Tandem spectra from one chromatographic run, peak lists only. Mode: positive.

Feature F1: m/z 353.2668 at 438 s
# dominant (40-100%)
353.268
# minor (0-10%)
351.210	331.299	145.098	151.095	198.956	127.092	135.111	326.089	147.077	331.221	351.272	113.080	347.701

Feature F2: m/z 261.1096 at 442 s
# dominant (40-100%)
261.113
# intermediate (10-40%)
225.145	160.095	232.076	243.238	199.118	208.178	207.098	245.237	141.091	225.119	225.193	159.118	209.154

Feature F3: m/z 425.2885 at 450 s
# dominant (40-100%)
425.285
# intermediate (10-40%)
93.067	180.990	181.997	199.000
# minor (0-10%)
135.123	328.174	152.999	187.076	181.011	217.195	87.041	267.278	149.020

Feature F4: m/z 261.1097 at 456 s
# dominant (40-100%)
261.108
# intermediate (10-40%)
227.199	183.098	242.204	207.134	97.059	96.999	259.115	235.239	135.114	188.951	111.072
# minor (0-10%)
189.219	92.935

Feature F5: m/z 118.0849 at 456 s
# dominant (40-100%)
118.085
# intermediate (10-40%)
116.966	118.046	117.101

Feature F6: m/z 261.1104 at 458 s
# dominant (40-100%)
261.109
# intermediate (10-40%)
175.141	247.142	177.146	85.099	99.081	207.144	201.922	189.088	95.084	244.114	203.175	164.116	179.820

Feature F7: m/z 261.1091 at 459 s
# dominant (40-100%)
261.112
# intermediate (10-40%)
175.110	191.138	109.101	224.007	192.145	207.140	123.041	209.146	111.083	99.043	167.107	167.148
# minor (0-10%)
243.208

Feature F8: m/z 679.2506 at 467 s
# dominant (40-100%)
365.136	337.105
# intermediate (10-40%)
366.140	367.141	338.112
# minor (0-10%)
309.280	676.475	663.467	677.411	310.283	399.238	677.514	677.458	489.318

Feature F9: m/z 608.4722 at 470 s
# dominant (40-100%)
309.278
# intermediate (10-40%)
608.471	310.278	395.364	591.449	311.285
# minor (0-10%)
606.413	327.225	177.110	133.084	145.100	605.333	398.368	265.125

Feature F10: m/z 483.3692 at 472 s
# dominant (40-100%)
481.352	483.367
# intermediate (10-40%)
466.375	227.126	133.087	448.379	465.373	283.170	467.336	348.286	337.104	356.769	89.059	99.113

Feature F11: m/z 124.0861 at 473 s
# dominant (40-100%)
124.086
# minor (0-10%)
115.977

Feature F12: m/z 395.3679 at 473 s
# dominant (40-100%)
395.364	377.331
# intermediate (10-40%)
393.304	105.068	221.228	275.274	173.130	133.098	163.142	121.100	161.127	165.926	393.237	378.324

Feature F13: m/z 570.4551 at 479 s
# dominant (40-100%)
570.451	553.430
# intermediate (10-40%)
333.235	177.112	239.234	133.085	117.089	140.111	221.165	149.064	89.062	111.116	361.278	567.468

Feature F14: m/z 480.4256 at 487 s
# dominant (40-100%)
464.397	480.428	337.099	443.351	338.111	463.395	110.100	124.037	111.087	465.386	107.084	453.379	137.129	443.319

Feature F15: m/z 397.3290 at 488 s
# dominant (40-100%)
397.330
# intermediate (10-40%)
395.366	312.085	105.061	131.057	93.088	130.071	81.067	201.165	107.086	141.167	378.349	101.058	114.131

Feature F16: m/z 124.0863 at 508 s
# dominant (40-100%)
124.086
# minor (0-10%)
120.045	99.999	105.031	74.912

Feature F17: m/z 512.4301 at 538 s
# dominant (40-100%)
193.121	211.134	99.042	212.135	175.109	101.063	510.410
# intermediate (10-40%)
355.153	119.075	167.014	295.856	121.060	148.988	365.146

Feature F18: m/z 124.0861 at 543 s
# dominant (40-100%)
124.086
# minor (0-10%)
105.954	106.074

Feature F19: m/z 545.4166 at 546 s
# dominant (40-100%)
545.419	337.100	261.145
# intermediate (10-40%)
338.109	543.456	543.375	419.233	243.162	252.844	337.138	455.282	313.731	339.109	390.352

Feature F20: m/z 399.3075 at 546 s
# dominant (40-100%)
399.310
# intermediate (10-40%)
208.112	199.062	196.111	203.055	253.138	397.318	159.113	283.258	383.349	200.073	221.030
# minor (0-10%)
281.177	397.172

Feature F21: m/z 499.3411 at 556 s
# dominant (40-100%)
499.346
# intermediate (10-40%)
497.404	496.352	255.258	91.055	135.116	215.107	203.127	211.209	275.025	261.113	330.245	366.142	117.087

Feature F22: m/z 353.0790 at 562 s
# dominant (40-100%)
351.212	353.078
# intermediate (10-40%)
233.079	158.962	217.088	131.068	173.152	273.119	335.321	351.121	351.172	226.950	304.078	313.681

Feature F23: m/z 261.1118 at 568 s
# dominant (40-100%)
218.141	167.107	199.138	223.175	92.983	101.056	200.146	244.117	162.075	198.124	215.154	235.126	90.975	202.128

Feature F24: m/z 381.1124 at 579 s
# dominant (40-100%)
313.094	227.166	115.069	363.309	338.121	336.921	207.960	153.100	177.112	224.123	379.194	379.213	212.100	338.340

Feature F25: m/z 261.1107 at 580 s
# dominant (40-100%)
261.114
# intermediate (10-40%)
125.056	148.000	227.166	245.164	128.014	127.069
# minor (0-10%)
164.202	149.124

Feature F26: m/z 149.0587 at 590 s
# dominant (40-100%)
149.059
# intermediate (10-40%)
105.032	104.853	105.949	123.962	124.967	80.946	133.072
# minor (0-10%)
95.056	94.063

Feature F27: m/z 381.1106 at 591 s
# dominant (40-100%)
381.107	234.094	265.130	107.964	266.017	149.056	214.093
# intermediate (10-40%)
247.114	146.122	379.145	133.104	363.281	363.313	315.960

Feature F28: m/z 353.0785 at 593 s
# dominant (40-100%)
351.217	353.081
# intermediate (10-40%)
226.950	217.082	210.196	158.965	350.129	273.238	351.182	162.047	151.095	80.944	144.011	104.051

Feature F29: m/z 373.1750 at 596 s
# dominant (40-100%)
313.176	371.252	305.084	190.018	317.201	149.056	189.112	306.889	268.266	94.969	105.033	213.120	371.210
# intermediate (10-40%)
312.988

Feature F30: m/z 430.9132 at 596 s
# dominant (40-100%)
226.952	158.963
# intermediate (10-40%)
90.974	362.932	429.296	226.995	227.948	162.009	305.157	144.111	294.941	172.082	226.044
# minor (0-10%)
387.075

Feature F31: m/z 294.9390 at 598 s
# dominant (40-100%)
158.964
# intermediate (10-40%)
293.144	226.953	213.115	176.118	231.897	264.894	101.066	250.938	277.870	124.086	192.214	197.098	277.165

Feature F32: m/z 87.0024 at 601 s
# dominant (40-100%)
87.003
# minor (0-10%)
86.099	86.000	87.442

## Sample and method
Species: Homo sapiens
Acquired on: maXis
Preparation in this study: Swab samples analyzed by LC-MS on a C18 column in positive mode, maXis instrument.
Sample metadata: material: skin swab, hand; method: C18 column, positive mode, maXis
Dataset: Surferbiome London
Tags: surferbiome, american gut
Accession: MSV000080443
